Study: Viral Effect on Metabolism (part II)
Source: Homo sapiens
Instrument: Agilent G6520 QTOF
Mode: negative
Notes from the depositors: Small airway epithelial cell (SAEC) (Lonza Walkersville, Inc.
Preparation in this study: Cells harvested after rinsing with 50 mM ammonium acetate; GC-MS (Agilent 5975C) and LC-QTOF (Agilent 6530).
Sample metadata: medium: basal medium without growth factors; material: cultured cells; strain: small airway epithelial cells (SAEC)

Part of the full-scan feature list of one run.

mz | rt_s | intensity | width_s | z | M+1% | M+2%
253.217 | 1469 | 2.2e3 | 31 | - | - | -
132.998 | 1469 | 2.1e3 | 92 | - | - | -
390.965 | 1469 | 1.8e3 | 115 | - | - | -
1034.987 | 1469 | 1.8e3 | 8 | - | - | -
337.234 | 1469 | 1.8e3 | 45 | - | - | -
119.137 | 1469 | 1.7e3 | 14 | - | - | -
241.218 | 1469 | 1.6e3 | 34 | - | - | -
419.261 | 1469 | 1.2e3 | 18 | - | - | -
565.323 | 1469 | 1.2e3 | 86 | - | - | -
380.904 | 1469 | 1.1e3 | 137 | - | - | -
347.013 | 1469 | 1.1e3 | 72 | - | - | -
364.888 | 1471 | 1.1e3 | 26 | - | - | -
389.020 | 1474 | 1.1e3 | 29 | - | - | -
358.000 | 1476 | 1.2e3 | 17 | - | - | -
365.231 | 1478 | 1.6e3 | 11 | - | - | -
116.999 | 1478 | 1.2e3 | 55 | - | - | -
418.252 | 1479 | 1.6e3 | 31 | - | - | -
291.098 | 1479 | 1.2e3 | 9 | - | - | -
254.907 | 1480 | 1.6e3 | 43 | - | - | -
463.285 | 1481 | 1.5e3 | 21 | - | - | -
462.282 | 1481 | 1.2e3 | 10 | - | - | -
255.022 | 1482 | 1.5e3 | 43 | - | - | -
261.127 | 1482 | 1.2e3 | 69 | - | - | -
371.868 | 1482 | 1.2e3 | 46 | - | - | -
176.933 | 1486 | 2.2e3 | 97 | - | - | -
327.014 | 1486 | 1.5e3 | 78 | - | - | -
176.936 | 1487 | 1.9e3 | 10 | - | - | -
534.808 | 1487 | 1.8e3 | 218 | - | - | -
313.987 | 1488 | 1.4e3 | 17 | - | - | -
608.383 | 1488 | 1.4e3 | 174 | - | - | -
780.028 | 1488 | 1.3e3 | 494 | - | - | -
253.216 | 1488 | 1.1e3 | 16 | - | - | -
489.290 | 1488 | 1.1e3 | 22 | - | - | -
448.265 | 1489 | 1.5e3 | 49 | - | - | -
220.067 | 1490 | 1.3e3 | 15 | - | - | -
272.030 | 1491 | 1.2e3 | 21 | - | - | -
270.934 | 1492 | 1.4e3 | 41 | - | - | -
364.891 | 1492 | 1.2e3 | 17 | - | - | -
463.287 | 1493 | 1.4e3 | 28 | - | - | -
210.969 | 1494 | 1.3e3 | 15 | - | - | -
